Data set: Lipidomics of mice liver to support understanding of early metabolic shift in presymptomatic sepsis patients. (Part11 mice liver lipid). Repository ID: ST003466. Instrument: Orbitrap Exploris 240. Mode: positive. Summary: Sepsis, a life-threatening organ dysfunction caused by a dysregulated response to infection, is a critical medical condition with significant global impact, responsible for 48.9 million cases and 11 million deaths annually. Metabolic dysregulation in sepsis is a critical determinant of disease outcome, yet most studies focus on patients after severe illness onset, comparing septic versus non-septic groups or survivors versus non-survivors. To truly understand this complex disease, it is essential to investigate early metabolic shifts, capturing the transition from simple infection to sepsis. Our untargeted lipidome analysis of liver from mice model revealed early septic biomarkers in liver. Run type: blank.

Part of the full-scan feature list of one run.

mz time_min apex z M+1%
910.663 14.84 6.3e4 - -
1035.681 14.84 6.0e4 - -
425.365 14.84 5.4e4 - -
578.437 14.84 5.1e4 - -
614.572 14.84 4.7e4 - -
786.415 14.85 1.8e5 - -
908.791 14.85 1.7e5 1 68
587.585 14.85 1.4e5 1 49
1262.393 14.85 7.4e4 1 112
794.580 14.85 6.3e4 - -
936.822 14.86 6.8e4 - -
927.684 14.86 6.5e4 - -
914.347 14.86 5.6e4 - -
978.762 14.87 5.4e4 - -
780.573 14.87 5.1e4 - -
232.897 14.87 5.0e4 - -
732.447 14.87 4.8e4 - -
1037.341 14.88 1.4e5 1 90
1036.340 14.88 1.2e5 - -
1021.304 14.88 7.2e4 - -
791.588 14.88 6.2e4 - -
885.716 14.88 5.3e4 - -
301.148 14.88 4.8e4 - -
689.569 14.89 1.6e5 1 42
840.625 14.89 9.0e4 - -
439.382 14.89 8.4e4 - -
705.545 14.89 7.1e4 - -
818.595 14.89 6.7e4 - -
553.408 14.89 5.6e4 - -
898.168 14.90 9.7e4 - -
662.833 14.90 8.9e4 - -
604.456 14.90 7.8e4 - -
797.928 14.90 6.5e4 - -
789.575 14.91 1.8e5 - -
748.544 14.91 1.4e5 - -
321.264 14.91 8.1e4 - -
856.304 14.91 8.0e4 - -
617.466 14.91 7.9e4 - -
665.461 14.91 6.8e4 - -
277.910 14.91 6.8e4 - -
